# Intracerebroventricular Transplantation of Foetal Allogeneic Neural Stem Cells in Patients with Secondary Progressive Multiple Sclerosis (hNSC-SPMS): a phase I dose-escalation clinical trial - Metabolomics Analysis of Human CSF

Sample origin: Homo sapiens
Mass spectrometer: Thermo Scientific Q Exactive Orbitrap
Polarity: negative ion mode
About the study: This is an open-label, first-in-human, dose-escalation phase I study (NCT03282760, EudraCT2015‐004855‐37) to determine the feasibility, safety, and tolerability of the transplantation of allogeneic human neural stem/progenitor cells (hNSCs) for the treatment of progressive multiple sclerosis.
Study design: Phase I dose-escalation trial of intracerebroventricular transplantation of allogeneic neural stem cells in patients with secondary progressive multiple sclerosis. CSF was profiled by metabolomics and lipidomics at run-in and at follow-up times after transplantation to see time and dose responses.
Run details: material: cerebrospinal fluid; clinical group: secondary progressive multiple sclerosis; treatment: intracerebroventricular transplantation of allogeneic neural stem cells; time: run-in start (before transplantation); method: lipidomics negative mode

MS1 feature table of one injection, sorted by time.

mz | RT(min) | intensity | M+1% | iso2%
439.069 | 2.51 | 1.0e5 | - | -
613.076 | 2.51 | 9.2e4 | - | -
434.067 | 2.51 | 4.5e4 | - | -
567.089 | 2.52 | 1.2e5 | - | -
407.086 | 2.52 | 9.1e4 | - | -
321.062 | 2.53 | 1.2e5 | - | -
447.119 | 2.53 | 1.1e5 | - | -
171.138 | 2.53 | 8.2e4 | - | -
150.066 | 2.53 | 7.1e4 | - | -
192.981 | 2.53 | 4.7e4 | - | -
359.012 | 2.54 | 1.1e5 | - | -
140.071 | 2.54 | 9.6e4 | - | -
224.670 | 2.55 | 1.2e5 | - | -
551.148 | 2.55 | 1.2e5 | - | -
905.229 | 2.55 | 9.9e4 | - | -
190.098 | 2.55 | 6.9e4 | - | -
148.818 | 2.55 | 6.3e4 | - | -
242.038 | 2.57 | 9.9e4 | - | -
460.835 | 2.57 | 8.5e4 | - | -
202.987 | 2.57 | 8.1e4 | - | -
433.029 | 2.57 | 7.4e4 | - | -
207.995 | 2.57 | 4.0e4 | - | -
450.061 | 2.58 | 1.2e5 | - | -
849.220 | 2.58 | 1.1e5 | - | -
253.217 | 2.60 | 1.2e5 | - | -
271.013 | 2.60 | 7.6e4 | - | -
358.993 | 2.60 | 6.2e4 | - | -
910.188 | 2.60 | 7.6e4 | - | -
159.948 | 2.60 | 4.3e4 | - | -
493.069 | 2.62 | 1.1e5 | - | -
238.677 | 2.62 | 1.0e5 | - | -
580.069 | 2.62 | 9.4e4 | - | -
851.219 | 2.62 | 7.0e4 | - | -
202.029 | 2.62 | 6.9e4 | - | -
217.039 | 2.63 | 8.0e4 | - | -
417.322 | 2.65 | 1.2e5 | - | -
279.233 | 2.65 | 8.1e4 | - | -
213.149 | 2.65 | 5.8e4 | - | -
223.123 | 2.65 | 1.1e5 | - | -
461.397 | 2.65 | 8.9e4 | - | -
343.037 | 2.66 | 6.4e4 | - | -
283.029 | 2.66 | 5.3e4 | - | -
1001.216 | 2.67 | 1.2e5 | - | -
407.265 | 2.67 | 1.0e5 | - | -
181.097 | 2.67 | 6.3e4 | - | -
460.843 | 2.68 | 9.6e4 | - | -
699.076 | 2.68 | 8.1e4 | - | -
655.123 | 2.69 | 1.2e5 | - | -
655.422 | 2.69 | 9.3e4 | - | -
348.012 | 2.71 | 6.2e4 | - | -
274.972 | 2.71 | 9.2e4 | - | -
224.670 | 2.73 | 1.1e5 | - | -
659.026 | 2.73 | 1.1e5 | - | -
243.035 | 2.73 | 9.0e4 | - | -
312.498 | 2.73 | 8.6e4 | - | -
733.065 | 2.75 | 1.3e5 | - | -
316.057 | 2.75 | 1.1e5 | - | -
179.905 | 2.75 | 1.0e5 | - | -
585.099 | 2.75 | 8.6e4 | - | -
450.097 | 2.75 | 7.9e4 | - | -
173.024 | 2.75 | 7.1e4 | - | -
178.098 | 2.75 | 7.0e4 | - | -
436.206 | 2.75 | 6.8e4 | - | -
164.818 | 2.75 | 4.5e4 | - | -
1061.184 | 2.77 | 1.2e5 | 97 | -
603.058 | 2.77 | 1.2e5 | - | -
391.020 | 2.77 | 6.9e4 | - | -
167.044 | 2.79 | 8.6e4 | - | -
317.055 | 2.79 | 6.3e4 | - | -
223.145 | 2.80 | 6.4e4 | - | -
390.313 | 2.81 | 1.2e5 | - | -
311.295 | 2.81 | 1.1e5 | - | -
226.987 | 2.81 | 8.2e4 | - | -
208.976 | 2.81 | 5.9e4 | - | -
228.160 | 2.81 | 8.6e4 | - | -
148.076 | 2.81 | 7.9e4 | - | -
283.166 | 2.81 | 7.5e4 | - | -
526.112 | 2.81 | 7.2e4 | - | -
168.102 | 2.81 | 6.6e4 | - | -
372.051 | 2.82 | 1.2e5 | - | -
613.076 | 2.82 | 1.2e5 | - | -
146.965 | 2.82 | 1.1e5 | - | -
202.987 | 2.83 | 5.1e4 | - | -
676.098 | 2.84 | 1.1e5 | - | -
163.087 | 2.84 | 4.4e4 | - | -
417.072 | 2.86 | 1.2e5 | - | -
340.001 | 2.86 | 1.0e5 | - | -
182.082 | 2.88 | 6.3e4 | - | -
305.964 | 2.89 | 7.6e4 | - | -
1072.277 | 2.90 | 1.2e5 | - | -
242.176 | 2.90 | 1.1e5 | - | -
157.097 | 2.90 | 5.5e4 | - | -
1116.211 | 2.92 | 8.3e4 | - | -
212.129 | 2.92 | 6.5e4 | - | -
164.082 | 2.95 | 5.3e4 | - | -
159.975 | 2.95 | 3.5e4 | - | -
306.961 | 2.95 | 5.7e4 | - | -
657.067 | 2.95 | 3.7e4 | - | -
659.027 | 2.96 | 1.2e5 | - | -
803.160 | 2.96 | 1.0e5 | - | -
390.313 | 2.96 | 8.3e4 | - | -
687.114 | 2.96 | 7.5e4 | 53 | -
143.045 | 2.96 | 7.3e4 | - | -
148.076 | 2.96 | 6.0e4 | - | -
433.011 | 2.96 | 5.5e4 | - | -
567.089 | 2.96 | 5.5e4 | - | -
1001.256 | 2.96 | 5.3e4 | - | -
178.098 | 2.96 | 4.9e4 | - | -
163.061 | 2.96 | 4.6e4 | - | -
771.116 | 2.97 | 8.4e4 | - | -
425.277 | 2.97 | 7.8e4 | - | -
824.116 | 2.97 | 6.8e4 | - | -
165.261 | 2.97 | 6.2e4 | - | -
534.156 | 2.97 | 5.5e4 | - | -
467.286 | 2.97 | 5.5e4 | - | -
351.252 | 2.97 | 5.1e4 | - | -
339.327 | 2.97 | 4.9e4 | - | -
376.043 | 2.97 | 4.6e4 | - | -
190.098 | 2.97 | 3.3e4 | - | -
522.325 | 2.98 | 9.7e4 | - | -
613.076 | 2.98 | 9.0e4 | - | -
533.155 | 2.98 | 7.7e4 | - | -
698.165 | 2.98 | 5.6e4 | - | -
823.167 | 2.98 | 4.7e4 | - | -
655.067 | 2.99 | 8.3e4 | - | -
223.145 | 2.99 | 4.7e4 | - | -
404.093 | 2.99 | 4.2e4 | - | -
598.079 | 2.99 | 3.6e4 | - | -
242.061 | 2.99 | 3.1e4 | - | -
197.129 | 2.99 | 3.0e4 | - | -
641.107 | 3.00 | 1.1e5 | 52 | -
163.087 | 3.00 | 4.1e4 | - | -
571.111 | 3.00 | 9.6e4 | 42 | 62
407.265 | 3.00 | 7.2e4 | - | -
221.129 | 3.00 | 3.6e4 | - | -
711.166 | 3.00 | 2.8e4 | - | -
227.029 | 3.00 | 2.3e4 | - | -
274.972 | 3.02 | 1.3e5 | - | -
479.072 | 3.02 | 1.1e5 | - | -
1148.276 | 3.02 | 9.8e4 | 110 | -
389.058 | 3.02 | 9.6e4 | - | -
659.137 | 3.02 | 9.3e4 | - | -
772.117 | 3.02 | 8.5e4 | - | -
725.126 | 3.02 | 7.6e4 | - | -
453.038 | 3.02 | 6.7e4 | - | -
681.150 | 3.02 | 6.4e4 | - | -
699.148 | 3.02 | 5.6e4 | - | -
254.075 | 3.02 | 4.9e4 | - | -
538.132 | 3.02 | 4.0e4 | - | -
1357.275 | 3.02 | 3.8e4 | - | -
281.107 | 3.02 | 3.2e4 | - | -
704.143 | 3.02 | 3.1e4 | - | -
823.115 | 3.03 | 1.2e5 | - | -
658.141 | 3.03 | 1.2e5 | - | -
686.116 | 3.03 | 1.1e5 | - | -
539.093 | 3.03 | 1.1e5 | - | -
232.924 | 3.03 | 8.5e4 | - | -
1147.276 | 3.03 | 6.8e4 | - | -
860.092 | 3.03 | 5.6e4 | - | -
211.063 | 3.03 | 5.5e4 | - | -
884.113 | 3.03 | 5.3e4 | - | -
1208.249 | 3.03 | 4.9e4 | 99 | -
505.106 | 3.03 | 3.8e4 | - | -
390.093 | 3.03 | 2.4e4 | - | -
748.168 | 3.05 | 1.3e5 | 44 | -
806.104 | 3.05 | 6.5e4 | - | -
886.112 | 3.05 | 4.1e4 | - | -
563.130 | 3.05 | 3.7e4 | - | -
1267.228 | 3.05 | 3.3e4 | - | -
222.683 | 3.05 | 2.4e4 | - | -
755.132 | 3.06 | 1.0e5 | 55 | 51
831.083 | 3.06 | 8.3e4 | 69 | -
1343.205 | 3.06 | 6.4e4 | 106 | -
753.103 | 3.06 | 5.6e4 | 47 | -
718.106 | 3.06 | 5.4e4 | - | -
710.165 | 3.06 | 4.2e4 | - | -
188.129 | 3.06 | 3.5e4 | - | -
1207.252 | 3.06 | 3.3e4 | - | -
491.998 | 3.06 | 6.9e4 | - | -
717.105 | 3.06 | 6.7e4 | - | -
492.995 | 3.06 | 4.6e4 | - | -
181.098 | 3.06 | 4.3e4 | - | -
600.061 | 3.06 | 3.6e4 | - | -
297.280 | 3.06 | 3.6e4 | - | -
353.343 | 3.06 | 2.9e4 | - | -
411.348 | 3.08 | 3.6e4 | - | -
631.079 | 3.09 | 2.6e4 | - | -
500.090 | 3.10 | 2.9e4 | - | -
715.126 | 3.11 | 4.3e4 | - | -
716.126 | 3.11 | 3.8e4 | - | -
835.132 | 3.12 | 1.7e4 | - | -
219.114 | 3.12 | 1.5e4 | - | -
721.127 | 3.13 | 8.2e4 | 56 | 96
749.145 | 3.13 | 5.9e4 | 71 | 49
387.061 | 3.13 | 3.8e4 | - | -
284.162 | 3.13 | 2.3e4 | - | -
869.165 | 3.13 | 2.0e4 | - | -
204.114 | 3.13 | 1.9e4 | - | -
667.142 | 3.13 | 1.1e5 | 67 | -
179.056 | 3.13 | 5.5e4 | - | -
